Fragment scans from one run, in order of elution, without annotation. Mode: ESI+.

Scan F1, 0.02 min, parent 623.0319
269.933(5);287.948(5);289.945(9);290.925(5);329.961(5);331.953(12);351.958(9);353.958(5);373.961(5);393.969(22);395.969(6);413.976(15);415.970(14);455.985(21);457.985(8);475.993(22);477.990(43);478.983(6);540.005(100);541.008(12);558.016(35);623.031(98)

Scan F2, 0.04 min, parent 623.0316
287.946(4);289.944(6);290.925(4);291.941(4);311.950(6);331.953(10);351.963(9);353.959(7);393.969(21);395.970(5);413.977(13);415.972(14);455.989(18);457.985(6);475.993(23);477.990(37);478.988(4);540.005(92);541.007(11);558.017(32);559.013(4);623.031(100)

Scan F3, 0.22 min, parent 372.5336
182.966(10);190.994(8);198.943(6);199.938(6);206.975(7);214.913(7);216.953(13);218.934(8);218.985(100);219.986(18);220.985(31);232.916(7);234.958(69);235.967(13);236.928(8);250.940(29);252.977(19);253.977(7);257.981(6);260.968(6);332.966(12);348.954(7)

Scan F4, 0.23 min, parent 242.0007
126.978(9);135.004(7);138.953(6);153.012(19);154.003(10);155.011(14);162.961(7);162.998(96);164.000(18);164.996(21);178.975(9);181.004(10);183.966(7);186.015(10);190.992(100);191.995(29);192.990(38);200.974(11);214.006(9);218.984(74);219.986(32);220.980(21)

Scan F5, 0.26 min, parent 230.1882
100.082(100);101.086(8);114.053(5);114.075(8);114.097(9);121.072(5);122.091(8);124.079(6);137.111(7);142.089(43);143.096(5);151.125(11);165.144(8);171.144(5);181.141(6);183.010(5);183.116(4);193.133(11);211.144(5);213.162(6);228.152(5);230.187(14)

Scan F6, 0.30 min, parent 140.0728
95.054(13);95.069(13);96.052(5);96.077(7);97.039(14);103.060(100);104.066(21);109.079(7);119.059(5);121.047(17);121.070(71);122.070(7);123.066(5);123.095(14);140.076(6)

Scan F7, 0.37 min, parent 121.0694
95.038(4);102.051(12);103.034(9);103.060(100);104.063(12);111.051(3);119.063(4);121.072(15)

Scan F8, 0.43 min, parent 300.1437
103.057(11);121.069(100);122.078(12);139.126(5);140.070(6);144.067(10);149.071(4);150.097(8);151.103(5);158.129(5);162.086(8);184.090(5);185.112(5);204.123(5);215.045(4);229.043(5);241.100(5);257.111(5);264.124(9);275.131(4);282.137(41);300.147(5)

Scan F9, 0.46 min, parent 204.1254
98.102(33);100.081(14);101.112(8);102.059(16);113.017(6);116.067(7);122.069(7);132.097(8);138.061(7);142.093(7);147.057(7);149.067(10);150.071(6);151.030(6);152.052(6);158.121(100);159.125(17);162.054(12);174.081(15);176.081(8);178.024(6);202.072(6)

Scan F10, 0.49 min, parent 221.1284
95.057(7);105.078(6);107.060(8);119.054(9);121.067(7);122.063(100);124.045(6);124.078(9);134.056(7);138.036(8);143.037(6);144.039(7);149.064(6);152.087(7);162.055(15);176.079(19);178.043(7);178.074(9);184.091(6);185.080(6);189.050(6);199.100(5)

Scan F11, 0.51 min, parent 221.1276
104.114(5);105.074(8);121.073(10);122.062(100);124.047(4);134.066(11);140.069(7);144.048(12);148.087(5);149.072(10);150.016(4);162.042(8);162.061(34);164.041(8);172.094(6);175.039(4);176.082(7);177.090(5);191.061(6);203.119(6);218.081(5);219.080(5)

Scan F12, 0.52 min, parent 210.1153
100.084(11);103.044(4);103.062(35);114.061(7);121.069(64);122.072(13);133.059(4);135.097(11);137.113(5);146.063(10);147.054(4);149.114(4);150.052(4);151.049(5);158.068(5);176.081(100);177.084(21);178.079(11);179.092(4);179.121(4);188.064(4);204.075(15)

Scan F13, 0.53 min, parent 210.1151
100.078(9);103.060(42);104.064(7);110.075(4);111.098(6);120.087(5);121.070(100);122.074(5);146.063(13);149.108(4);150.094(5);150.119(5);151.048(7);158.075(6);168.057(4);176.080(96);177.081(17);178.080(15);181.100(5);186.062(4);204.075(16);206.061(5)

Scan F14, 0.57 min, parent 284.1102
105.058(12);105.076(12);116.057(14);116.079(14);121.069(100);122.070(18);137.052(15);149.116(10);174.047(37);184.029(26);185.050(11);185.082(12);187.065(13);192.056(48);195.076(17);202.038(63);205.084(16);207.115(15);220.050(53);237.064(12);266.142(52);284.113(54)

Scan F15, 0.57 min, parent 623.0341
245.935(6);267.944(7);274.937(5);289.942(8);329.957(7);331.954(18);351.954(10);353.956(8);373.958(6);391.963(7);393.971(23);413.975(18);415.970(18);455.984(25);457.984(9);475.997(32);477.990(48);478.990(7);540.003(100);541.006(11);558.018(33);623.033(96)

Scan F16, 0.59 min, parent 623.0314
125.997(6);204.978(5);287.943(5);289.940(5);311.948(5);329.960(8);331.957(12);351.958(7);353.954(5);373.964(6);393.972(22);413.975(18);415.965(14);455.990(22);457.993(6);475.997(18);477.986(36);478.992(5);540.008(100);541.009(9);558.010(30);623.029(80)

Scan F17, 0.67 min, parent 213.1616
95.068(9);108.076(12);116.075(16);121.081(18);122.064(10);122.088(52);123.095(19);125.076(11);135.092(12);137.084(15);137.112(100);138.081(10);138.120(29);139.096(10);139.125(13);149.110(15);151.126(31);152.101(13);177.109(10);181.137(28);195.151(62);211.146(15)

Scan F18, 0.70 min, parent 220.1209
95.056(4);97.083(3);100.074(6);102.061(3);103.045(3);103.059(7);104.062(3);105.075(100);106.076(7);107.051(3);112.119(6);113.062(5);122.058(12);122.105(13);127.048(5);149.018(4);163.085(6);171.096(5);172.107(8);176.119(3);185.016(3);185.062(3)

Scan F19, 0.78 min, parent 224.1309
103.060(11);106.058(6);109.063(6);117.062(6);120.086(7);121.069(53);124.043(5);134.061(10);135.097(8);136.086(9);137.069(6);138.042(5);146.033(10);146.064(100);149.077(6);153.079(7);161.113(13);163.037(12);167.093(6);193.136(5);194.078(7);207.119(8)

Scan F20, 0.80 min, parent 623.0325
269.935(5);287.948(4);289.945(9);331.954(14);351.962(7);353.954(5);371.969(4);373.963(5);393.971(26);413.977(19);415.974(16);455.988(28);457.986(6);475.994(27);477.990(47);478.985(4);494.004(4);540.006(100);541.006(14);558.018(36);559.019(5);623.031(94)

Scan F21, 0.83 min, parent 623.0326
287.949(6);289.947(6);290.931(4);291.938(5);311.949(5);329.954(4);331.955(10);333.950(6);351.963(9);393.971(19);395.964(5);413.978(15);415.969(14);455.986(20);457.978(7);475.988(19);477.988(36);478.984(6);540.004(100);541.013(12);558.016(32);623.032(87)

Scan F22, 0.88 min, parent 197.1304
97.082(21);98.063(8);100.082(100);111.065(3);114.071(3);119.052(5);122.085(6);124.068(4);135.098(4);137.105(6);151.087(4);151.129(5);152.141(5);153.069(4);153.145(5);165.103(5);167.085(3);177.109(4);179.123(7);181.142(5);195.118(11);197.133(9)

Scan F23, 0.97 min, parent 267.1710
120.090(13);122.043(6);122.099(7);123.096(10);137.065(100);138.065(12);145.040(8);153.057(9);161.045(11);167.119(8);169.098(26);174.094(6);175.105(8);177.088(8);179.072(19);183.147(15);191.121(7);205.081(6);207.061(7);211.147(14);250.141(20);265.156(6)

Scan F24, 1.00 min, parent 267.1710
118.072(6);134.062(6);135.097(5);137.033(7);137.065(100);138.062(8);145.027(4);149.066(4);162.100(6);163.043(5);164.097(4);177.053(4);179.074(13);209.136(5);211.140(13);220.091(4);221.123(5);250.141(11);251.145(8);265.142(6);265.188(7);267.172(10)

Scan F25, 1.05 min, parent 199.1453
97.083(5);98.061(4);100.040(3);100.082(100);101.083(3);107.090(3);109.073(2);122.093(3);124.111(3);137.031(3);137.112(4);154.075(3);154.095(3);156.080(15);157.085(3);167.081(4);174.019(3);181.096(3);182.087(3);195.143(4);197.136(12);197.171(3)

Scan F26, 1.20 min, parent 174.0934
105.033(3);128.058(9);130.065(9);131.078(10);133.029(3);133.054(3);144.050(6);146.101(9);158.065(3);159.075(16);174.093(100)

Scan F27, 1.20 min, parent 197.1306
95.049(7);97.064(15);100.057(7);100.082(100);121.080(5);122.089(12);123.096(15);125.073(8);134.077(6);137.068(15);138.069(7);144.083(5);146.093(10);149.080(6);163.127(6);168.127(6);176.978(5);179.159(10);195.112(7);195.147(13);197.132(21)

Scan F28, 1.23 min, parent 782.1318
144.085(100);145.057(2);145.088(13);161.115(11);162.108(2);163.011(1);302.050(1);344.987(1);361.074(1);366.030(1);486.127(1);524.066(1);563.154(1);621.905(1);622.016(12);622.206(1);623.016(2)

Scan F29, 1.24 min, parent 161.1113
103.059(4);104.060(5);115.057(26);116.050(9);117.069(15);127.059(4);128.046(5);132.088(7);134.065(4);138.985(4);143.080(46);144.086(100);145.057(6);145.075(11);155.067(6)

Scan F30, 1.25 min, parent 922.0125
175.035(4);215.974(5);429.027(3);640.377(3);789.990(4);922.013(100)

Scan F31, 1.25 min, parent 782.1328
144.019(2);144.085(100);145.087(16);161.112(13);260.028(1);317.185(2);327.062(1);355.004(2);362.125(2);371.134(1);424.195(1);468.219(2);539.996(2);621.929(2);622.000(9);623.020(3);624.010(2)

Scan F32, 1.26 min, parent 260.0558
100.081(11);107.051(8);117.074(6);121.070(13);144.055(7);144.086(100);145.055(8);145.085(9);147.082(6);151.042(7);159.067(6);162.060(6);171.995(6);175.087(12);175.110(7);184.097(5);196.022(5);197.128(9);198.136(7);200.134(5);201.052(5);233.019(6)

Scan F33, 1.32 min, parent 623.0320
125.995(5);269.937(5);287.949(5);289.945(10);290.927(6);291.941(6);331.953(11);351.959(9);393.970(23);395.966(6);413.975(13);415.973(14);455.988(22);457.989(6);475.991(23);477.990(38);478.981(5);540.007(100);541.007(9);558.017(32);559.026(5);623.031(79)

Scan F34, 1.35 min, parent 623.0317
269.938(6);287.944(4);289.945(9);290.932(5);331.953(11);333.946(4);351.959(7);353.953(5);393.968(23);413.977(14);415.974(16);455.984(21);457.981(8);475.993(26);477.001(4);477.989(43);478.986(5);540.005(100);541.013(13);558.016(36);559.022(6);623.032(85)

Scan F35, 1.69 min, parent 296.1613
101.063(6);131.092(11);136.062(7);136.083(12);149.107(12);166.149(7);167.116(10);191.068(7);191.120(100);192.125(10);194.082(9);196.130(8);197.122(9);211.144(9);212.137(24);217.033(6);231.117(9);250.152(7);252.163(7);254.147(7);274.063(7);294.182(7)

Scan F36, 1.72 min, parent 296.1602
98.076(5);109.070(5);121.053(5);130.047(5);136.083(14);149.114(12);150.078(7);151.096(5);161.115(6);167.123(7);175.089(5);191.076(6);191.122(100);192.118(19);195.089(5);196.006(5);196.097(7);196.137(5);197.123(10);210.168(5);212.144(8);254.159(5)

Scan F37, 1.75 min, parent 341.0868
110.072(4);112.082(14);137.064(4);140.078(7);149.142(6);152.065(4);162.055(4);172.099(11);178.034(4);179.001(5);179.038(100);179.125(5);180.025(6);181.055(4);181.099(4);182.095(6);198.101(4);200.134(5);230.093(4);279.190(4);281.078(4);295.196(5)

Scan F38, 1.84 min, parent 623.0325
269.940(5);289.942(9);291.939(5);311.949(4);329.953(4);331.955(13);351.962(10);353.957(6);373.960(4);393.969(22);395.964(5);413.976(15);415.972(16);455.990(20);457.984(8);475.992(20);477.991(40);478.990(5);540.005(100);541.009(14);558.018(34);623.032(96)

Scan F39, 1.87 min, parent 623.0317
125.997(4);267.945(4);269.934(5);287.947(4);289.944(7);290.926(7);331.955(13);351.957(8);353.955(5);393.969(24);395.967(5);413.975(15);415.970(13);455.985(19);457.981(6);475.995(25);477.989(41);478.987(6);540.006(100);541.005(12);558.018(35);623.032(96)

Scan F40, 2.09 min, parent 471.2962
107.055(6);110.074(3);121.034(12);129.138(2);132.076(4);149.067(4);175.086(3);178.038(5);178.089(100);179.090(11);180.041(3);201.120(3);204.100(5);206.121(89);207.049(3);207.124(10);245.066(2);249.089(4);249.161(45);250.158(7);277.194(44);278.193(10)

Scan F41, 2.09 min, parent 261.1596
103.062(9);110.079(6);116.081(7);119.061(8);120.088(23);121.040(9);121.070(66);122.073(9);123.095(6);131.966(6);141.082(13);141.109(100);158.084(8);163.091(7);168.080(8);182.065(8);183.057(9);191.032(8);201.194(7);244.080(6);249.032(6);261.159(50)

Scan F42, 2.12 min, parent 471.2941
107.056(6);112.118(4);113.121(1);121.034(16);122.040(1);129.150(2);149.064(2);150.058(2);178.090(88);179.094(11);180.091(2);181.105(2);204.108(1);206.120(100);207.124(15);249.161(42);250.165(6);275.178(2);277.192(44);278.192(7);279.205(1);471.296(6)

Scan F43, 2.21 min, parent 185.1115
95.057(2);109.027(2);118.071(5);131.093(2);139.070(3);148.984(2);157.032(3);157.077(18);158.088(2);163.188(2);169.078(3);185.109(100)

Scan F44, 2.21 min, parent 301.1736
95.086(5);98.106(5);101.058(5);103.063(7);114.069(5);122.032(8);135.089(5);137.064(100);144.108(8);158.121(40);159.123(15);160.127(7);167.077(5);182.076(7);182.133(6);183.110(8);195.094(12);197.082(6);209.145(6);242.090(5);283.173(5);299.211(8)

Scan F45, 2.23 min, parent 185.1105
97.979(2);116.985(1);117.063(4);118.068(9);123.089(3);130.071(3);131.981(2);137.063(2);144.070(6);157.077(16);158.072(2);165.119(1);167.066(3);168.054(2);170.091(2);185.110(100)

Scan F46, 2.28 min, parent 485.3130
102.058(3);107.055(8);112.120(5);123.097(3);136.076(4);147.047(3);149.064(4);166.067(3);192.105(100);193.106(9);199.108(3);206.120(94);207.095(4);207.123(14);263.176(41);264.149(4);264.176(7);277.114(3);277.191(55);278.188(6);366.155(3);485.310(6)

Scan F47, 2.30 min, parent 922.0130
353.154(4);444.137(3);791.001(3);922.020(100)

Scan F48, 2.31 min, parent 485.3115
107.056(17);107.087(5);147.043(6);163.084(7);167.091(6);182.081(5);183.114(5);192.104(100);193.087(6);193.109(13);199.064(5);204.110(10);206.120(82);207.121(13);230.112(5);234.122(5);263.176(60);264.183(5);275.176(8);277.192(43);278.200(7);485.308(9)

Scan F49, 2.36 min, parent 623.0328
125.996(5);245.940(6);274.928(5);289.947(8);290.930(7);329.954(5);331.952(12);351.960(11);353.958(6);393.969(27);395.966(6);413.971(17);415.973(17);455.986(22);457.985(9);475.992(23);477.988(45);478.991(6);540.005(100);541.002(13);558.019(33);623.032(98)

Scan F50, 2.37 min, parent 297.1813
97.081(8);101.066(6);123.087(2);135.100(2);140.055(2);151.130(5);170.066(2);172.018(2);179.121(7);181.101(2);184.131(2);195.110(2);197.131(47);198.134(9);200.047(2);236.120(2);240.089(2);251.181(2);279.163(4);281.194(2);295.166(5);297.181(100)

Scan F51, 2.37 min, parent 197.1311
95.063(8);100.080(23);108.023(7);121.083(9);122.090(17);123.098(10);124.103(11);125.026(8);135.099(16);136.104(29);137.105(13);147.097(15);149.110(38);150.117(18);151.043(46);165.110(18);177.116(7);179.159(40);180.146(7);183.116(100);184.115(10);195.113(32)

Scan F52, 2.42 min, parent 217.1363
97.052(7);97.083(24);103.061(53);107.057(14);109.011(5);112.101(5);112.119(4);119.052(7);121.070(100);146.073(5);149.073(5);153.126(4);155.021(4);158.090(5);158.125(7);177.054(4);184.066(6);198.099(5);201.072(5);203.031(6);206.122(11);217.135(29)

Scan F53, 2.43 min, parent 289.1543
120.085(6);121.039(5);121.070(41);122.073(10);146.066(5);158.077(10);167.073(9);169.100(100);170.104(5);175.126(5);177.054(9);179.100(5);182.106(5);185.146(6);213.091(8);227.153(5);248.102(6);256.090(6);273.171(5);287.151(11);287.176(13);289.152(42)

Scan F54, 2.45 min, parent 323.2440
100.079(6);110.100(7);112.117(35);117.065(5);121.035(33);126.835(5);129.144(16);136.074(8);139.125(5);147.049(6);157.098(7);166.086(6);177.058(13);178.086(100);179.092(15);192.109(6);197.135(5);209.101(5);227.123(6);249.164(34);266.018(6);323.246(9)

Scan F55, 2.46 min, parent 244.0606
107.055(41);110.070(8);116.072(8);121.031(9);123.096(9);126.132(8);132.108(10);145.023(8);149.063(21);150.061(8);152.053(21);162.066(9);167.033(11);167.073(100);168.076(23);179.154(9);192.099(16);193.094(7);195.156(7);199.087(10);206.120(9);230.108(12)

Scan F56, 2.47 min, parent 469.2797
112.094(2);112.117(5);121.034(21);129.143(5);147.011(3);147.048(34);148.052(2);155.125(2);169.067(2);178.090(100);179.095(11);183.151(3);204.104(80);205.108(12);206.114(5);244.058(6);249.162(38);250.169(6);275.176(27);276.134(2);276.182(5);469.281(4)

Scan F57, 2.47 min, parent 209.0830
97.083(12);103.060(7);107.057(16);109.084(7);110.068(4);121.073(8);124.051(4);137.022(5);146.066(4);149.063(23);150.066(7);151.043(43);152.051(79);153.054(8);163.081(4);163.128(9);167.075(100);168.078(14);177.059(6);190.127(20);191.126(6);193.141(12)

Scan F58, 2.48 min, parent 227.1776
95.068(13);103.055(9);108.071(36);138.092(9);149.065(19);151.042(16);151.125(100);152.050(40);152.132(19);165.145(45);166.150(15);167.073(39);177.140(10);179.153(9);183.097(12);183.152(13);184.082(9);195.149(57);196.158(16);209.164(20);225.157(21);227.175(48)

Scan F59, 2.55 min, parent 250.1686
107.055(100);108.057(7);112.118(22);113.112(1);119.053(5);121.069(7);129.144(14);130.148(1);135.082(1);145.024(2);147.049(7);148.050(2);149.063(6);151.043(7);163.086(1);187.150(1);203.227(3);206.067(2);206.119(93);207.123(11);208.100(7);248.170(3)

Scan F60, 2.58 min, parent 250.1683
107.054(61);108.058(5);112.118(22);121.069(5);129.140(14);130.148(5);147.048(28);148.053(9);149.065(6);151.040(7);192.051(4);204.100(5);205.125(5);206.120(100);207.121(17);207.149(8);208.097(11);219.065(5);231.067(6);235.138(9);241.043(6);248.167(13)

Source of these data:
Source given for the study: animalia
Mass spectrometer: maXis
Preparation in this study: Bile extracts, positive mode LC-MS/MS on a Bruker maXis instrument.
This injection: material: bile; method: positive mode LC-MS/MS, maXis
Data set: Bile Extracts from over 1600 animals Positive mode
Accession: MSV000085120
